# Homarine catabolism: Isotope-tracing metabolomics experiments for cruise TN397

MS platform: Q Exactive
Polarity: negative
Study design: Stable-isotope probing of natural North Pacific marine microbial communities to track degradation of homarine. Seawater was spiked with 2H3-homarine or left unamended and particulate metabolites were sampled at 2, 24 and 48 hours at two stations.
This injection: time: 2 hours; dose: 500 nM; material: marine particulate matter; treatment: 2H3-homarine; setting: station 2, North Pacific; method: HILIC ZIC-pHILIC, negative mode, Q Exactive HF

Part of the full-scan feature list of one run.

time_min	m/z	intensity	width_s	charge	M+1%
16.36	92.0130	5.5e4	28	-	-
16.36	109.0033	5.0e4	22	-	-
16.36	137.0710	4.9e4	7	-	-
16.36	139.0616	4.8e4	7	-	-
16.36	149.0824	4.7e4	4	-	-
16.39	61.1153	2.5e5	8	-	-
16.39	167.0569	5.9e4	8	-	-
16.41	61.0013	2.7e5	8	-	-
16.41	173.0826	1.8e5	30	-	-
16.41	211.0735	7.4e4	20	-	-
16.41	97.0033	6.9e4	38	-	-
16.41	177.0412	6.6e4	29	-	-
16.41	232.0839	5.9e4	11	-	-
16.43	171.0670	4.5e5	39	-	-
16.43	146.0352	1.7e5	31	-	-
16.43	198.0782	1.7e5	30	-	-
16.43	191.0570	9.3e4	30	-	-
16.43	148.0621	8.5e4	26	-	-
16.43	93.0197	6.8e4	16	-	-
16.43	230.1048	5.7e4	36	-	-
16.43	107.0604	4.7e4	7	-	-
16.43	237.1244	4.6e4	7	-	-
16.44	173.0462	1.9e5	53	-	-
16.44	133.0591	1.2e5	48	-	-
16.44	176.0572	6.8e4	61	-	-
16.44	213.0887	6.2e4	6	-	-
16.44	199.0622	5.5e4	20	-	-
16.46	150.9587	6.7e4	44	-	-
16.46	168.0409	5.6e4	35	-	-
16.46	147.0556	5.2e4	16	-	-
16.47	228.0698	7.2e4	30	-	-
16.47	94.9920	5.3e4	17	-	-
16.49	118.0400	5.8e5	36	-	-
16.49	90.0087	5.7e5	35	-	-
16.49	157.0512	4.4e5	37	1	11
16.49	149.0460	3.2e5	36	-	-
16.49	186.0780	3.1e5	31	-	-
16.49	177.0776	3.0e5	30	-	-
16.49	160.0509	2.8e5	32	-	-
16.49	116.0244	2.7e5	36	-	-
16.49	161.0462	2.7e5	35	-	-
16.49	189.0777	2.6e5	39	-	-
16.49	89.0134	2.5e5	35	-	-
16.49	96.0556	2.0e5	44	-	-
16.49	135.0303	1.8e5	17	-	-
16.49	150.0301	1.7e5	30	-	-
16.49	216.0889	1.6e5	35	-	-
16.49	127.0503	1.5e5	32	-	-
16.49	117.0198	1.4e5	6	-	-
16.49	201.0779	1.4e5	14	-	-
16.49	137.0460	1.3e5	35	-	-
16.49	119.0605	1.3e5	36	-	-
16.49	158.0465	1.2e5	22	-	-
16.49	112.0394	1.2e5	20	-	-
16.49	210.0783	1.0e5	17	-	-
16.49	205.0728	9.3e4	31	-	-
16.49	96.0444	8.3e4	32	-	-
16.49	199.0735	7.2e4	52	-	-
16.49	123.0666	7.0e4	8	-	-
16.49	176.0824	7.0e4	43	-	-
16.49	96.0318	5.9e4	23	-	-
16.49	122.0714	5.8e4	6	-	-
16.49	190.0618	5.0e4	31	-	-
16.49	102.9876	4.6e4	24	-	-
16.50	97.0396	4.4e5	23	-	-
16.50	99.0189	3.8e5	296	-	-
16.50	119.0241	2.3e5	37	-	-
16.50	134.0715	1.9e5	30	-	-
16.50	202.0731	1.6e5	31	-	-
16.50	120.0193	1.5e5	23	-	-
16.50	160.0622	1.2e5	38	-	-
16.50	151.0505	1.0e5	17	-	-
16.50	165.0776	1.0e5	6	-	-
16.50	188.0573	1.0e5	17	-	-
16.50	200.0575	7.7e4	18	-	-
16.50	123.0383	7.3e4	7	-	-
16.50	155.0356	6.6e4	35	-	-
16.50	137.0540	6.6e4	21	-	-
16.52	115.0503	7.2e4	37	-	-
16.52	123.0302	7.2e4	42	-	-
16.52	80.0243	7.1e4	32	-	-
16.52	66.0166	6.6e4	20	-	-
16.53	214.0807	1.0e5	23	-	-
16.53	92.9588	7.7e4	133	-	-
16.55	93.0276	7.8e4	42	-	-
16.56	61.0268	9.7e4	27	-	-
16.58	94.0036	1.6e5	25	-	-
16.58	79.0290	1.0e5	24	-	-
16.58	272.9244	5.0e4	19	-	-
16.59	124.0506	5.4e5	86	-	-
16.59	123.0554	4.9e5	81	-	-
16.59	108.0193	4.8e5	36	-	-
16.59	111.0553	4.6e5	50	-	-
16.59	175.0619	3.8e5	43	-	-
16.59	69.0082	3.6e5	31	-	-
16.59	125.0346	2.8e5	42	-	-
16.59	67.0289	2.8e5	40	-	-
16.59	73.0158	2.4e5	39	-	-
16.59	76.0028	2.4e5	19	-	-
16.59	96.0080	1.8e5	38	-	-
16.59	164.0459	1.7e5	38	-	-
16.59	104.0243	1.6e5	14	-	-
16.59	190.0730	1.5e5	14	-	-
16.59	98.0349	1.5e5	19	-	-
16.59	108.0386	1.4e5	38	-	-
16.59	72.9919	1.4e5	41	-	-
16.59	161.0825	1.3e5	36	-	-
16.59	61.9982	1.0e5	54	-	-
16.59	61.0360	1.0e5	27	-	-
16.59	151.0617	1.0e5	15	-	-
16.59	164.0823	1.0e5	40	-	-
16.59	132.0194	9.5e4	7	-	-
16.59	169.0513	8.7e4	8	-	-
16.59	112.0030	7.1e4	12	-	-
16.59	141.0297	7.1e4	16	-	-
16.59	93.0447	7.0e4	42	-	-
16.59	91.0389	6.9e4	28	-	-
16.59	167.0569	6.5e4	29	-	-
16.59	178.0728	6.1e4	18	-	-
16.59	187.0733	4.9e4	12	-	-
16.59	162.0302	4.8e4	38	-	-
16.61	187.0621	2.2e5	11	-	-
16.61	152.0458	1.9e5	33	-	-
16.61	135.0554	1.7e5	20	-	-
16.61	135.0667	1.3e5	36	-	-
16.61	107.0369	1.1e5	14	-	-
16.61	207.0884	7.9e4	8	-	-
16.61	135.0384	6.3e4	33	-	-
16.61	85.0032	6.2e4	40	-	-
16.61	157.0115	5.6e4	20	-	-
16.61	170.0464	5.3e4	18	-	-
16.62	158.0716	9.0e4	41	-	-
16.62	61.0365	8.2e4	35	-	-
16.62	122.0713	5.8e4	8	-	-
16.66	172.0510	4.9e4	9	-	-
16.69	83.9930	6.2e4	53	-	-
16.69	156.9424	6.1e4	18	-	-
16.69	115.0058	4.7e4	17	-	-
16.70	159.0669	4.6e5	44	-	-
16.70	150.0665	4.2e5	43	-	-
16.70	147.0668	3.6e5	38	-	-
16.70	172.0622	2.2e5	34	-	-
16.70	100.0393	1.5e5	58	-	-
16.70	162.0778	9.5e4	7	-	-
16.70	196.0625	9.0e4	45	-	-
16.70	149.0348	6.0e4	51	-	-
16.70	118.0037	5.7e4	53	-	-
16.70	182.0565	5.7e4	5	-	-
16.70	239.1055	5.6e4	23	-	-
16.70	188.0937	5.5e4	20	-	-
16.70	168.0772	4.5e4	29	-	-
16.70	89.9798	4.5e4	23	-	-
16.72	133.0510	5.7e5	36	-	-
16.72	93.0083	5.1e5	36	-	-
16.72	121.0397	3.5e5	35	-	-
16.72	162.0666	3.2e5	31	-	-
16.72	138.0664	3.0e5	33	-	-
16.72	137.0347	2.6e5	12	-	-
16.72	144.0559	2.2e5	20	-	-
16.72	114.0186	1.8e5	38	-	-
16.72	108.0557	1.8e5	37	-	-
16.72	146.0715	1.8e5	96	-	-
16.72	123.0190	1.5e5	30	-	-
16.72	184.0624	1.4e5	36	-	-
16.72	92.0324	1.2e5	31	-	-
16.72	183.0671	9.8e4	18	-	-
16.72	185.0827	9.2e4	17	-	-
16.72	200.0939	8.6e4	14	-	-
16.72	176.0459	8.6e4	8	-	-
16.72	180.0773	7.3e4	27	-	-
16.72	135.0190	7.1e4	10	-	-
16.72	243.1000	6.4e4	20	-	-
16.72	159.0304	6.4e4	19	-	-
16.73	194.9055	1.3e5	54	-	-
16.73	142.0402	1.1e5	25	-	-
16.73	174.0780	1.0e5	22	-	-
16.73	85.0396	8.9e4	7	-	-
16.73	144.0196	5.6e4	9	-	-
16.73	123.0383	5.5e4	29	-	-
16.73	108.0322	5.2e4	16	-	-
16.75	88.0393	5.3e4	18	-	-
16.75	94.0368	5.0e4	8	-	-
16.76	61.0175	4.8e5	6	-	-
16.76	241.0845	4.8e4	16	-	-
16.78	214.0807	1.0e5	20	-	-
16.78	102.0550	6.3e4	26	-	-
16.78	222.9296	5.1e4	18	-	-
16.79	99.9247	6.9e4	34	-	-
16.79	228.0698	4.9e4	8	-	-
16.81	61.0271	8.8e4	30	-	-
16.82	130.0401	4.1e5	11	-	-
16.82	117.9277	1.4e5	53	-	-
16.86	172.9763	7.7e4	79	-	-
16.87	208.9497	5.6e4	55	-	-
16.89	213.0738	8.9e4	10	-	-
16.92	61.1153	2.3e5	6	-	-
16.93	136.9391	1.4e5	6	-	-
16.95	134.8937	3.0e5	6	-	-
16.95	135.0191	6.1e4	7	-	-
16.96	203.0934	7.5e4	75	-	-
16.96	85.0396	4.8e4	7	-	-
16.96	255.1001	4.5e4	7	-	-
16.98	119.0353	6.4e4	84	-	-
16.98	61.0047	6.2e4	10	-	-
16.98	112.0506	5.5e4	7	-	-
16.98	122.0713	4.9e4	5	-	-
17.01	84.0080	2.1e5	49	-	-
17.01	117.0198	7.8e4	16	-	-
17.01	168.0772	5.9e4	6	-	-
17.01	61.0431	5.7e4	20	-	-
17.01	207.9529	5.1e4	5	-	-
17.01	137.0710	4.6e4	5	-	-
17.01	99.0077	4.6e4	23	-	-
17.01	155.0356	4.5e4	10	-	-
17.03	148.0620	7.0e4	14	-	-
17.06	78.9177	1.4e5	18	-	-
17.06	115.0058	4.4e4	21	-	-
17.07	155.0453	5.2e4	9	-	-
17.07	229.0842	4.8e4	30	-	-
17.10	191.0933	9.2e4	46	-	-
17.10	61.0040	6.9e4	15	-	-
17.10	97.0033	6.6e4	32	-	-
17.10	99.0553	6.3e4	54	-	-
17.10	139.0617	5.5e4	14	-	-
17.10	141.0297	5.0e4	25	-	-
17.10	178.0728	4.6e4	21	-	-
17.12	61.1153	2.7e5	13	-	-
17.13	214.0806	8.4e4	9	-	-
17.13	243.1002	5.2e4	9	-	-
17.15	66.0166	5.1e4	8	-	-
17.15	137.0711	4.4e4	9	-	-
17.16	61.0272	8.7e4	8	-	-
17.16	147.0556	5.6e4	24	-	-
17.16	108.0323	4.8e4	19	-	-
17.18	96.0193	5.4e4	45	-	-
17.19	61.0012	3.8e5	9	-	-
17.19	213.0737	9.2e4	16	-	-
17.21	165.0187	8.5e4	10	-	-
17.21	93.0276	8.4e4	13	-	-
17.21	112.0506	5.5e4	14	-	-
17.21	82.9598	4.6e4	42	-	-
17.24	209.0089	2.2e5	9	-	-
17.24	172.0511	5.5e4	20	-	-
17.24	125.0711	5.4e4	31	-	-
17.24	153.0297	4.4e4	5	-	-
17.26	98.9548	1.1e5	5	-	-
17.26	136.9392	1.1e5	10	-	-
17.27	61.0174	3.9e5	9	-	-
17.27	149.0348	6.9e4	19	-	-
17.27	211.0736	6.5e4	18	-	-
17.27	167.0568	5.1e4	6	-	-
17.29	188.0938	4.8e4	8	-	-
17.32	61.0360	1.0e5	48	-	-
17.33	122.0713	6.4e4	13	-	-
17.33	177.0411	4.9e4	16	-	-
17.38	214.0806	8.9e4	20	-	-
17.40	194.9055	1.3e5	16	-	-
17.41	167.0568	6.6e4	13	-	-
17.41	68.0243	6.3e4	42	-	-
17.41	99.9247	5.9e4	14	-	-
17.41	85.0032	5.0e4	48	-	-
17.43	112.9362	1.6e5	18	-	-
17.43	172.0510	5.1e4	20	-	-
17.44	114.9331	7.6e4	16	-	-
17.44	203.0569	5.2e4	7	-	-
17.44	185.0463	5.1e4	38	-	-
17.44	199.0735	5.0e4	29	-	-
17.46	136.8908	7.3e4	14	-	-
17.46	122.0238	4.7e4	9	-	-
17.47	117.9277	1.5e5	14	-	-
17.47	228.0697	4.8e4	19	-	-
17.47	207.0884	4.8e4	23	-	-
17.47	256.9466	4.5e4	14	-	-
17.49	61.9982	1.3e5	25	-	-
17.49	213.0888	6.7e4	7	-	-
17.50	122.0349	5.4e5	13	-	-
17.50	134.8937	2.0e5	19	-	-
17.52	66.0085	5.6e5	13	-	-
17.52	146.0463	5.9e4	39	-	-
17.58	204.0886	1.0e5	5	-	-
17.58	61.0270	1.0e5	23	-	-
17.58	176.0572	7.7e4	29	-	-
17.58	241.0844	6.0e4	7	-	-
17.58	141.0660	5.9e4	49	-	-
17.58	118.0036	5.4e4	15	-	-
17.58	96.0444	5.4e4	30	-	-
17.61	213.0888	7.0e4	13	-	-
17.61	155.0455	4.9e4	14	-	-
17.61	141.0296	4.7e4	22	-	-
17.66	61.0046	8.0e4	11	-	-
17.67	99.0077	4.7e4	28	-	-
17.69	112.9362	1.7e5	6	-	-
17.69	102.0549	6.2e4	12	-	-
17.70	143.0705	6.0e4	22	-	-
17.70	199.1701	6.0e4	6	-	-
17.72	107.0369	1.0e5	16	-	-
17.72	143.0355	9.2e4	16	-	-
17.72	148.0621	7.4e4	37	-	-
17.72	155.0355	6.6e4	33	-	-
17.72	84.0444	6.2e4	51	-	-
17.72	188.0936	6.1e4	19	-	-
17.72	157.0114	5.8e4	83	-	-
17.72	168.0409	5.4e4	7	-	-
17.72	153.0297	5.4e4	17	-	-
17.72	211.0736	5.3e4	17	-	-
17.72	132.0387	5.0e4	43	-	-
17.72	122.0714	4.4e4	18	-	-
17.75	199.0620	6.3e4	42	-	-
17.75	123.9847	4.8e4	11	-	-
17.75	124.0587	4.7e4	30	-	-
17.77	214.0809	8.1e4	6	-	-
17.77	61.0431	5.5e4	14	-	-
17.83	61.0273	9.6e4	7	-	-
17.83	115.0058	4.5e4	4	-	-
17.84	61.0166	5.7e5	5	-	-
17.84	102.0549	5.7e4	6	-	-
17.87	243.1002	4.9e4	9	-	-
17.87	199.0735	4.6e4	30	-	-
17.89	76.9868	3.3e5	10	-	-
17.90	176.0460	7.4e4	43	-	-
17.90	121.0591	6.5e4	10	-	-
17.90	256.9466	5.0e4	34	-	-
17.92	102.9876	5.1e4	23	-	-
17.95	149.9619	6.2e4	55	-	-
17.97	214.0798	7.4e4	25	-	-
17.97	139.0616	4.4e4	14	-	-
18.00	61.0431	4.4e4	7	-	-
18.00	83.0320	4.4e4	8	-	-
18.03	136.9392	1.4e5	4	-	-
18.03	134.8938	1.2e5	11	-	-
18.03	164.0652	5.5e4	7	-	-
18.03	102.0549	5.2e4	34	-	-
18.04	119.0353	7.2e4	33	-	-
18.04	169.0514	6.8e4	100	-	-
18.04	123.0302	6.6e4	57	-	-
18.04	149.0348	5.3e4	19	-	-
18.06	61.0175	3.1e5	9	-	-
18.09	155.0454	5.8e4	8	-	-
18.09	61.0061	5.1e4	28	-	-
18.11	95.0603	8.2e4	28	-	-
18.11	131.0436	4.5e4	12	-	-
18.14	84.0192	2.5e5	14	-	-
18.14	242.1049	5.6e4	8	-	-
18.14	112.0506	4.9e4	35	-	-
18.14	199.0621	4.7e4	23	-	-
18.14	176.0824	4.6e4	14	-	-
18.14	103.0291	4.5e4	28	-	-
18.17	213.0738	8.8e4	5	-	-
18.17	204.0887	7.0e4	35	-	-
18.18	85.0032	5.5e4	19	-	-
18.23	61.0175	4.8e5	7	-	-
18.23	125.0711	5.4e4	54	-	-
18.24	92.0131	4.8e4	24	-	-
18.24	96.0444	4.5e4	19	-	-
18.26	141.0297	6.5e4	40	-	-
18.26	165.0407	5.6e4	73	-	-
18.28	205.1595	6.4e4	131	-	-
18.28	156.9424	5.5e4	104	-	-
18.31	61.0359	1.0e5	34	-	-
18.31	214.0806	8.2e4	9	-	-
18.31	122.0237	4.6e4	27	-	-
18.32	76.9869	4.5e5	6	-	-
18.32	134.9810	1.8e5	162	-	-
18.32	61.0268	8.6e4	17	-	-
18.34	230.1048	5.9e4	19	-	-
18.34	135.0384	5.3e4	19	-	-
18.34	136.0142	5.0e4	6	-	-
18.35	107.0240	5.7e5	33	-	-
18.35	138.0664	3.2e5	45	-	-
18.35	144.0559	1.8e5	44	-	-
18.35	117.0198	1.3e5	13	-	-
18.35	137.0459	1.3e5	11	-	-
18.35	177.0412	7.5e4	16	-	-
18.35	159.0304	7.4e4	10	-	-
18.35	149.0542	7.3e4	28	-	-
18.35	137.0540	7.0e4	60	-	-
18.35	170.0466	6.4e4	29	-	-
18.35	243.0999	6.4e4	7	-	-
18.35	199.0735	6.3e4	13	-	-
18.35	119.0479	6.2e4	15	-	-
18.35	96.0192	6.2e4	41	-	-
18.35	118.0037	5.5e4	14	-	-
18.35	121.0590	5.3e4	19	-	-
18.35	226.0734	5.2e4	18	-	-
18.35	112.0506	5.1e4	17	-	-
18.35	149.0824	4.9e4	6	-	-
18.35	109.0033	4.8e4	13	-	-
18.35	178.0728	4.6e4	15	-	-
18.37	61.0038	7.4e4	13	-	-
18.38	61.0048	7.3e4	8	-	-
18.38	108.0444	4.6e4	35	-	-
18.40	172.0510	5.3e4	26	-	-
18.40	82.9598	5.3e4	138	-	-
18.41	94.0287	2.3e5	23	-	-
18.41	85.0032	6.0e4	16	-	-
18.41	125.0712	5.6e4	7	-	-
18.41	168.0772	5.0e4	8	-	-
18.41	92.0130	4.9e4	28	-	-
18.41	126.0187	4.6e4	20	-	-
18.43	109.9410	4.4e4	8	-	-
